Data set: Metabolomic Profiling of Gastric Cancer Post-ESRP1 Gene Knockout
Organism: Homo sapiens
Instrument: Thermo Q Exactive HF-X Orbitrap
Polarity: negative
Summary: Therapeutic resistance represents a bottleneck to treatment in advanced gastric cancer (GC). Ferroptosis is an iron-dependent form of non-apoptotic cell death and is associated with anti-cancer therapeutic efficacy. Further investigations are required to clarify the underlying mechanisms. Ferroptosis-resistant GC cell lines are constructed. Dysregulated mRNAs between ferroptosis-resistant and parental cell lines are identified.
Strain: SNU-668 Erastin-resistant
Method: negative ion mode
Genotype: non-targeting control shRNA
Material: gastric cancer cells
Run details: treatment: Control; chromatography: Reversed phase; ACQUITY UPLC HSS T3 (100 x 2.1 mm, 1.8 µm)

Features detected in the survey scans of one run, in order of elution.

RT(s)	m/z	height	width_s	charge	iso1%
239	243.1711	4.4e5	3	-	-
239	295.1063	3.4e5	3	-	-
239	260.0538	3.1e5	4	-	-
239	257.8189	2.5e6	139	-	-
239	296.0178	7.9e5	3	1	19
239	285.9892	7.5e5	4	1	24
240	111.0189	1.6e6	16	-	-
240	250.0250	7.7e5	3	-	-
240	131.8890	4.0e5	19	-	-
240	89.0385	3.4e5	2	-	-
240	80.9737	2.3e6	1	-	-
241	164.8386	3.8e5	2	-	-
241	112.9848	3.3e6	2	-	-
242	80.9738	2.6e6	2	-	-
242	89.0388	3.4e5	4	-	-
242	197.8581	3.3e5	10	-	-
242	286.1770	3.0e5	5	-	-
242	92.9269	3.5e6	7	-	-
242	96.9590	2.2e6	2	-	-
243	241.1191	9.9e5	3	1	15
243	181.8380	3.1e5	108	-	-
244	110.9250	1.8e6	4	-	-
244	128.8911	3.4e6	5	-	-
244	92.9269	3.4e6	2	-	-
245	80.9737	2.7e6	2	-	-
245	344.1822	2.7e6	3	1	22
245	366.1638	3.0e5	3	-	-
246	92.9269	3.6e6	3	-	-
247	110.9249	1.7e6	3	-	-
247	402.2436	5.3e5	5	-	-
247	166.9235	3.1e5	53	-	-
247	102.9557	2.3e6	10	-	-
247	120.9538	1.7e6	25	-	-
247	338.2447	1.1e6	4	1	24
248	401.2398	2.5e6	7	-	-
249	80.9738	2.9e6	3	-	-
249	92.9269	3.4e6	3	-	-
249	94.9240	2.5e6	12	-	-
249	320.1611	3.0e5	3	-	-
249	396.1249	2.9e5	3	-	-
